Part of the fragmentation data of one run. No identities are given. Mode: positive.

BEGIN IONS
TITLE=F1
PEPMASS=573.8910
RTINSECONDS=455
87.050 30
95.091 16
99.085 25
103.044 52
108.092 20
117.096 100
131.075 27
157.123 18
161.083 16
175.137 44
217.197 15
233.177 32
253.216 26
276.066 45
317.158 26
371.249 15
375.200 41
376.198 21
389.254 20
433.244 69
491.282 21
540.349 45
540.864 31
547.363 53
547.869 44
548.376 14
549.331 30
572.327 17
END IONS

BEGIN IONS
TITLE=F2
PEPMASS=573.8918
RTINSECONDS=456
87.050 31
99.084 16
103.044 33
108.091 14
109.106 16
117.095 100
131.074 21
157.126 18
161.087 19
175.140 58
186.127 20
217.195 21
235.210 30
276.070 23
313.201 23
317.159 15
375.193 31
376.200 15
429.287 19
433.243 39
491.281 34
540.363 24
540.857 22
547.366 79
547.869 31
548.367 26
549.327 30
572.332 27
END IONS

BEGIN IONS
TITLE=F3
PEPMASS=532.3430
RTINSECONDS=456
117.096 2
131.074 6
345.196 2
496.331 46
496.833 23
497.333 8
497.836 2
532.342 100
END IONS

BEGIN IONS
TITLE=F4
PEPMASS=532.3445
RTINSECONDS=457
103.079 3
131.076 6
496.332 48
496.833 19
497.335 10
532.342 100
END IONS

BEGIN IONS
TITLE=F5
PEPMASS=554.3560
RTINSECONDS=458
117.095 3
131.075 2
157.126 2
175.135 3
255.158 1
313.196 1
389.226 1
447.257 1
505.301 2
518.343 2
525.356 5
525.854 3
526.351 2
554.356 100
END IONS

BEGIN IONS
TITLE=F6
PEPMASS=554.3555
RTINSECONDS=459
99.086 1
103.082 1
117.059 1
117.094 3
131.076 1
133.093 1
175.136 3
233.182 1
313.201 1
331.215 1
389.214 2
389.246 1
447.258 1
505.296 1
518.845 1
525.354 5
525.855 3
554.355 100
END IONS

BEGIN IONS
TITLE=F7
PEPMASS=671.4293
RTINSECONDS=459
103.081 5
117.096 4
131.075 26
175.137 2
189.116 3
279.233 5
385.228 2
403.225 2
404.237 2
631.411 2
635.417 19
635.923 13
636.421 10
667.895 2
671.428 100
END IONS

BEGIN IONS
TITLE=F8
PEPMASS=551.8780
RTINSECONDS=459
99.086 19
117.060 26
117.096 31
131.075 21
157.127 21
175.135 19
313.167 23
313.198 22
331.210 26
389.218 29
448.261 17
505.302 22
516.349 22
518.842 21
525.353 100
525.853 50
526.348 28
END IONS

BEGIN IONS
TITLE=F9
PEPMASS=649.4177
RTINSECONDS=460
59.056 1
81.039 2
99.086 2
103.080 4
117.098 3
131.074 20
132.078 2
189.116 3
259.145 2
403.229 2
613.400 15
613.905 14
614.408 8
614.914 2
645.888 2
646.393 2
647.404 2
649.416 100
END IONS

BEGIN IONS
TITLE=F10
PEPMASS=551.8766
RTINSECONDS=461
117.058 45
117.095 89
175.140 24
255.158 18
313.204 29
331.176 37
331.219 18
332.218 19
372.248 19
389.217 46
390.220 23
447.254 34
481.362 18
487.324 21
505.315 36
525.350 100
525.860 43
END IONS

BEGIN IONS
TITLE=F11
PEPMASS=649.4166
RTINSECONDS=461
89.066 1
103.043 1
103.080 4
117.095 4
131.074 11
157.128 2
175.136 5
189.113 2
233.176 2
288.159 1
335.259 11
336.261 2
613.404 16
613.903 8
614.413 4
615.408 1
646.407 2
647.437 2
649.415 100
END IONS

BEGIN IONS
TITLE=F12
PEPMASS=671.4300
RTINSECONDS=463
99.086 1
103.043 1
108.091 1
117.096 6
131.075 2
157.110 1
157.126 2
175.137 3
186.129 1
233.179 1
235.123 1
313.200 1
333.144 1
371.234 1
389.250 2
392.194 1
447.300 1
449.237 1
507.278 1
508.283 1
565.328 2
566.312 1
623.363 2
635.409 1
642.437 1
642.929 1
643.441 1
671.429 100
END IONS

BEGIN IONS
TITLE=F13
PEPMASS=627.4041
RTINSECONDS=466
87.051 1
99.086 1
103.043 2
117.095 3
131.073 1
147.070 1
157.125 1
175.136 2
186.131 1
233.179 1
313.199 1
317.187 1
331.212 1
335.195 1
361.186 2
389.251 1
419.225 2
477.267 1
505.335 1
535.313 1
591.395 1
591.891 1
593.349 1
594.348 1
598.395 1
598.901 2
599.406 1
627.403 100
END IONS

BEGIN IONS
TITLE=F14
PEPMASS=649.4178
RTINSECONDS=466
87.048 1
103.044 2
115.079 1
117.096 5
131.074 1
157.126 1
163.101 1
175.138 3
186.128 2
233.175 2
313.198 1
331.212 1
335.261 9
336.256 1
347.169 2
389.257 1
405.211 2
463.258 1
464.262 1
521.296 2
579.336 2
580.339 1
620.419 2
620.909 1
621.419 1
637.380 2
646.466 1
649.416 100
END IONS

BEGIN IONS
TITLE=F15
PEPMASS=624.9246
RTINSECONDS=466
87.050 25
99.085 19
103.044 27
108.091 16
117.096 90
147.070 19
157.127 23
175.138 56
233.177 24
291.218 13
313.199 22
335.188 13
361.186 40
371.238 15
389.251 14
419.229 36
477.270 22
487.335 16
535.312 24
540.016 14
593.350 22
598.399 34
598.907 24
599.410 17
621.409 14
622.030 100
623.033 16
623.369 16
END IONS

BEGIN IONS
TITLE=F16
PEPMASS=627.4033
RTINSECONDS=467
81.037 1
87.049 1
99.083 1
103.044 2
117.095 4
147.069 1
157.108 1
157.128 1
175.137 2
186.127 1
205.116 1
233.179 1
303.144 1
313.202 1
331.212 1
335.190 1
361.185 2
389.257 1
419.228 2
447.295 1
477.267 2
535.311 1
591.390 1
593.355 2
598.403 3
598.901 1
599.402 1
627.402 100
END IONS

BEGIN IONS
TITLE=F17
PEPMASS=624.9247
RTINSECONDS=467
87.047 17
103.044 26
108.091 13
115.080 13
117.096 76
147.071 21
157.126 13
175.139 60
186.128 13
205.110 13
233.177 22
291.218 14
303.145 11
313.202 16
331.213 13
361.184 28
389.251 24
419.225 23
447.290 12
477.268 26
535.311 23
593.356 30
598.400 45
598.903 37
621.414 29
621.923 12
622.031 100
623.035 19
END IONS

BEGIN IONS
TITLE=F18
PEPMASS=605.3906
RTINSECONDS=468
87.051 1
88.052 1
99.087 2
103.044 2
117.096 4
131.074 1
157.105 1
157.125 1
161.084 1
165.095 4
166.100 1
175.136 3
233.179 1
313.200 1
317.158 1
375.202 1
389.251 1
433.245 1
491.281 2
547.366 1
549.322 1
550.326 1
569.373 1
576.383 3
576.888 1
577.393 1
603.415 1
605.389 100
END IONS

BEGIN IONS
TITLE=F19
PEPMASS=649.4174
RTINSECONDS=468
81.038 1
87.051 1
99.087 2
103.043 3
117.096 5
131.074 1
157.124 1
175.138 3
233.178 2
331.209 1
335.258 9
336.266 2
347.170 2
371.244 1
389.254 2
405.212 3
471.389 3
487.318 1
521.296 2
579.332 2
613.406 1
613.902 1
620.411 3
620.919 2
637.379 3
646.470 2
647.439 1
649.416 100
END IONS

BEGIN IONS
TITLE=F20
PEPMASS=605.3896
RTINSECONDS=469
103.042 1
117.095 3
157.105 1
157.125 1
165.094 4
175.137 2
233.177 1
291.225 1
313.201 1
331.215 1
339.292 1
357.188 1
375.203 2
389.254 1
433.243 3
434.245 1
491.284 2
545.376 1
547.368 1
549.329 2
550.325 1
576.385 3
576.884 1
577.401 1
602.054 1
602.380 1
603.405 1
605.389 100
END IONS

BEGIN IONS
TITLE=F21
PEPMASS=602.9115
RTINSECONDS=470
87.051 23
99.086 33
103.044 60
115.081 28
117.095 100
131.075 24
157.121 37
161.084 22
165.095 48
175.136 90
186.129 29
233.181 62
255.158 28
313.199 31
317.155 25
371.240 24
375.201 49
376.206 23
389.254 24
433.247 46
434.239 24
447.298 23
491.287 34
505.330 24
549.331 39
576.383 58
576.894 44
601.367 25
END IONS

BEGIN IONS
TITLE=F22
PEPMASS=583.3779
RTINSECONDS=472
81.037 1
117.060 2
117.097 3
131.075 1
145.091 1
175.139 2
186.129 1
223.124 1
233.177 1
313.201 1
331.177 1
331.213 1
371.246 1
389.221 2
389.253 2
390.222 1
447.259 2
447.301 1
487.327 1
505.304 2
545.368 1
547.866 1
554.375 5
554.872 3
555.379 2
563.350 2
581.355 1
583.379 100
END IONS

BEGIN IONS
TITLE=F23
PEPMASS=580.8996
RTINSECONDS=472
99.084 28
108.091 26
117.058 20
117.097 40
131.075 19
157.105 25
175.140 61
186.129 43
233.181 35
331.174 28
389.221 46
389.254 28
429.294 22
447.260 45
505.299 35
522.272 18
547.358 21
554.374 100
554.878 81
555.378 23
563.345 25
577.400 19
578.368 21
579.373 21
END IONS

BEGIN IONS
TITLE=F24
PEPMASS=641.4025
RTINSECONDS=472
103.044 3
115.082 3
117.097 4
131.075 23
139.078 2
189.112 3
327.186 3
331.227 14
605.391 26
605.891 20
606.389 6
638.393 7
638.901 7
639.401 3
641.401 100
END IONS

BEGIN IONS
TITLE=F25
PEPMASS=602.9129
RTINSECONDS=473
103.045 67
117.099 80
165.094 65
175.134 85
317.147 45
375.201 65
433.238 49
491.286 50
543.021 100
543.361 49
549.323 81
569.380 49
576.402 71
599.903 47
601.364 49
601.393 85
END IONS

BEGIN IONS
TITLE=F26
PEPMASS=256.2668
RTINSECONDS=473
88.081 11
95.093 3
102.097 9
130.127 4
144.143 3
256.267 100
END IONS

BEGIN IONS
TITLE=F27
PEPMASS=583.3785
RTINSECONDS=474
117.057 2
117.096 3
131.073 1
175.135 2
186.127 1
331.176 1
331.212 1
389.217 3
447.259 3
505.308 1
506.301 1
554.376 6
554.869 2
555.373 1
563.335 1
564.342 1
583.378 100
END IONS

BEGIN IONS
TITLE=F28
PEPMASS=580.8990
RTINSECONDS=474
87.048 27
117.059 50
117.094 49
131.075 43
157.127 25
175.136 37
233.180 35
255.159 37
301.159 25
313.203 40
331.178 28
389.214 46
447.262 30
448.259 43
487.320 23
505.302 53
545.368 30
554.377 100
554.882 89
563.344 26
579.335 25
END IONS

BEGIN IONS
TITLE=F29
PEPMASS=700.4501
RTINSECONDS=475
87.051 1
103.044 2
115.079 1
117.096 6
137.111 1
157.108 2
157.124 2
158.077 1
175.138 6
176.143 1
186.126 2
233.177 2
313.201 1
333.154 2
371.238 1
389.253 2
391.194 1
449.238 1
507.277 1
563.381 1
565.315 2
566.326 1
623.362 2
664.448 1
671.448 2
681.400 2
698.472 1
700.450 100
END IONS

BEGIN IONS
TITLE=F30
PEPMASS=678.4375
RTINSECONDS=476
99.085 2
103.044 1
108.090 1
117.095 7
118.101 1
131.076 2
157.126 2
175.136 4
176.142 1
177.123 1
186.125 2
233.176 1
291.217 1
313.194 1
347.171 1
389.250 2
405.212 2
447.295 1
463.256 2
521.288 1
637.373 1
642.421 2
642.929 2
649.440 2
649.939 1
675.417 1
675.466 1
678.437 100
END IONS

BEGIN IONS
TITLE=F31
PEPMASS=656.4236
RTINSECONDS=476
81.039 1
87.049 2
99.085 2
103.045 1
108.092 1
117.095 7
131.075 3
157.127 2
175.136 3
186.131 1
233.178 3
313.198 1
361.182 1
371.243 1
389.254 1
419.223 1
447.300 1
477.267 1
535.311 1
593.345 2
620.414 2
620.915 2
621.427 1
627.422 1
627.922 1
651.392 2
653.387 1
656.424 100
END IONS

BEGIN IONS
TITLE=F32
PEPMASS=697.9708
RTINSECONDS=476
81.039 12
99.085 11
103.043 19
108.091 17
115.080 11
117.096 100
131.075 16
157.124 20
158.078 13
175.137 79
186.127 11
233.179 47
255.159 12
313.201 20
331.217 11
333.152 13
389.256 13
391.200 21
447.296 18
449.237 16
507.282 11
565.319 25
623.367 16
624.375 11
671.451 29
681.403 23
694.468 29
694.972 24
END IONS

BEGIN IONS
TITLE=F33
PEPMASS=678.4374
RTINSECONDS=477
87.048 1
103.044 2
108.090 1
115.079 1
117.096 5
118.096 1
131.074 1
147.071 1
157.107 2
157.124 1
175.136 3
176.140 1
186.130 1
233.178 2
255.161 1
313.201 2
347.168 1
389.256 2
405.214 2
447.295 1
463.255 2
521.295 2
579.331 2
637.377 2
638.378 1
649.436 2
649.929 2
678.437 100
END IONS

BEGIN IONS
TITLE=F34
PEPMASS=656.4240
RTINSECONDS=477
87.049 1
99.085 2
103.044 2
117.095 4
131.076 1
157.109 2
175.137 4
186.129 1
233.179 1
303.143 1
313.201 1
331.221 1
361.184 1
371.242 1
389.254 1
419.228 2
477.268 2
487.321 1
505.340 1
535.312 1
545.363 1
593.346 1
620.418 1
627.425 1
627.934 1
651.395 2
652.400 1
656.424 100
END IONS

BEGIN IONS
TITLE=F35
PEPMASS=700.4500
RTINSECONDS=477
99.086 2
103.043 1
115.081 1
117.095 5
131.073 1
157.107 3
157.126 1
175.137 4
186.130 2
233.179 2
255.154 1
313.201 2
331.210 1
333.159 2
371.239 2
389.253 2
391.198 2
429.281 1
447.298 2
449.234 3
507.283 1
563.380 1
565.320 2
623.358 2
671.447 2
681.405 3
682.407 1
700.450 100
END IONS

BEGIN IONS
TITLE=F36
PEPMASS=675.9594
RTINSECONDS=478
81.037 15
99.085 29
103.044 44
108.091 20
115.081 39
117.096 100
118.097 15
133.091 21
157.107 35
157.126 37
175.137 81
186.128 44
191.091 15
233.178 41
313.199 22
347.164 20
371.235 18
389.253 32
405.211 45
447.287 28
463.257 26
505.328 18
521.300 26
579.339 28
637.381 18
649.431 41
649.936 24
672.449 44
END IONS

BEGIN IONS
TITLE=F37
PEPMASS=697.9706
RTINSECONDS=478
99.085 19
103.043 29
115.078 15
117.097 69
118.099 11
131.072 12
158.075 12
175.137 60
177.117 17
186.126 20
233.179 25
313.197 16
331.216 13
389.249 18
391.196 18
449.236 19
505.336 10
507.281 12
565.312 18
623.361 22
671.439 28
671.952 23
681.409 29
682.404 15
693.967 20
694.465 100
694.964 51
695.459 18
END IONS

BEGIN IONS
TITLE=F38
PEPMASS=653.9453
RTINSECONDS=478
81.037 15
87.049 24
99.086 34
101.100 17
103.044 34
108.091 27
115.080 29
117.096 100
147.070 36
157.111 19
175.137 84
186.128 28
205.113 22
233.179 43
313.202 26
331.210 21
361.181 29
389.252 25
419.226 41
447.294 24
477.270 40
535.309 35
593.349 34
620.416 16
627.426 42
627.926 29
628.422 18
651.398 38
END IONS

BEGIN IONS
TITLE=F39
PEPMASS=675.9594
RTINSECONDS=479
87.049 18
99.085 15
101.103 14
103.043 38
108.092 18
115.080 14
117.096 98
157.106 21
175.137 100
186.129 33
233.179 41
249.135 15
291.222 14
313.202 19
331.210 18
347.172 24
371.241 14
389.251 19
405.209 20
447.294 17
463.254 32
579.341 15
637.383 25
638.387 14
649.437 43
649.931 20
672.449 59
672.950 35
END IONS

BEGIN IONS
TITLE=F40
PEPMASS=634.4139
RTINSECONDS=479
87.050 1
99.085 1
103.044 2
108.091 1
117.096 4
157.124 2
161.084 1
175.136 4
186.131 1
233.176 1
313.201 1
317.157 1
375.200 2
389.250 1
433.240 1
447.293 1
487.315 1
491.283 1
505.318 1
549.334 1
598.400 1
605.410 3
605.909 2
606.404 1
607.374 1
621.409 1
631.406 1
634.410 100
END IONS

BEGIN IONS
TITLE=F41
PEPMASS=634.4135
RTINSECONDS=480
87.050 1
103.044 3
115.081 1
117.096 4
157.108 1
157.125 1
161.085 1
175.138 4
186.128 2
233.178 2
313.202 1
317.158 1
331.215 1
375.198 2
389.254 2
433.239 3
487.325 1
491.283 1
492.284 1
505.333 1
549.323 2
550.327 1
605.408 3
605.915 2
606.412 1
607.365 3
631.393 1
634.411 100
END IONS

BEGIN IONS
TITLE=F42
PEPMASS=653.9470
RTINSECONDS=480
87.049 19
99.085 22
103.044 39
117.095 98
157.109 17
157.127 18
175.137 100
186.130 26
205.108 18
233.178 44
255.161 21
313.200 35
331.213 26
361.186 49
371.246 19
389.249 23
419.225 40
429.284 16
447.294 17
477.266 43
535.310 32
593.353 49
627.421 48
627.911 18
650.437 24
650.938 16
651.394 54
652.395 42
END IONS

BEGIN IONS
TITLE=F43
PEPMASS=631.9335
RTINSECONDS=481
79.071 16
87.049 44
99.085 26
103.045 47
115.080 17
117.096 100
131.075 19
157.127 29
161.085 21
175.136 74
176.139 17
233.179 34
313.200 22
317.156 25
331.214 18
371.247 22
375.201 39
389.256 23
433.244 39
447.294 16
473.270 16
491.280 30
549.327 38
550.333 21
605.416 49
605.915 34
607.365 35
628.412 17
END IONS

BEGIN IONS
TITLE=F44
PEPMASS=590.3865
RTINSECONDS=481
117.095 5
131.075 8
175.136 4
176.138 3
301.154 3
331.210 4
389.262 3
447.294 4
461.276 3
532.684 3
554.373 31
554.878 20
555.370 9
555.877 3
587.369 2
587.450 3
590.385 100
END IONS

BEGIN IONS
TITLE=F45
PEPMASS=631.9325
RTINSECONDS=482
99.087 18
103.044 56
108.091 22
117.096 82
131.078 18
157.105 14
161.085 23
175.137 100
179.103 17
233.180 37
291.222 22
299.152 18
313.200 29
375.206 29
389.252 16
429.291 14
433.242 40
447.285 23
491.281 29
549.332 26
603.414 13
605.402 32
605.909 14
607.367 27
628.387 14
628.428 30
628.920 35
630.386 17
END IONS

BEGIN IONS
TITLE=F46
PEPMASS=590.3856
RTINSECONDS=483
89.067 5
99.088 5
117.096 9
131.076 14
157.106 4
157.126 5
175.134 5
233.183 6
301.160 4
331.211 5
447.296 4
533.024 5
554.318 5
554.372 49
554.873 36
555.374 11
555.875 5
586.870 5
587.390 4
587.432 5
590.384 100
END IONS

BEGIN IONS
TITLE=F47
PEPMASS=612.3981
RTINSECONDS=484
87.050 1
117.059 2
117.095 5
131.073 1
157.127 1
158.133 1
175.135 2
184.078 2
233.177 2
279.235 1
313.163 1
313.202 2
331.176 1
331.211 1
389.221 2
389.251 2
447.264 3
505.297 2
563.344 1
583.388 3
583.890 2
612.397 100
END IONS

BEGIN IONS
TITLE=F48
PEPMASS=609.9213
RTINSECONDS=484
87.051 19
99.085 45
117.058 38
117.097 100
157.126 31
175.137 52
233.176 46
255.156 27
331.175 29
331.215 18
371.237 26
389.216 37
389.253 24
447.256 34
447.296 36
448.293 20
505.304 36
506.311 18
548.030 19
563.333 49
583.392 79
583.901 54
584.400 40
606.425 22
606.719 22
607.390 19
608.365 34
END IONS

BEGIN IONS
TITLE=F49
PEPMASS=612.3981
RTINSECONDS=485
87.050 1
99.084 1
115.081 1
117.061 2
117.095 5
131.076 1
157.127 1
175.137 3
255.159 1
313.168 1
313.205 1
331.180 1
331.216 1
389.214 3
389.250 2
390.223 1
447.260 3
448.262 1
471.388 1
503.309 1
505.295 2
563.342 2
564.346 1
583.396 4
583.901 3
584.404 1
584.905 1
612.397 100
END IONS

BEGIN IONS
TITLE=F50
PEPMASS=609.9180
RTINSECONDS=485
117.059 37
117.096 64
131.074 21
157.130 30
175.139 60
233.177 37
255.156 26
313.210 20
331.174 23
371.234 20
389.218 43
389.252 43
447.257 58
448.263 29
471.381 27
505.305 39
506.302 18
548.030 17
563.347 52
583.399 100
583.897 54
606.412 16
606.914 21
607.053 26
607.417 35
END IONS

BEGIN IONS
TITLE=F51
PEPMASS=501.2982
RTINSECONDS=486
498.368 6
499.342 83
501.299 100
END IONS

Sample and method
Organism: Mus musculus
Mass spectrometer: impact
Infection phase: post
Extract: 50% methanol
Latitude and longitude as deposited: 32.84 N, 117.26 W
Method: LC-MS C18 positive ESI, maXis Impact
Health: Chagas disease (infected)
Material: feces
Treatment: Trypanosoma cruzi infection (CL+Luc)
Time: day 49 post-infection
Repository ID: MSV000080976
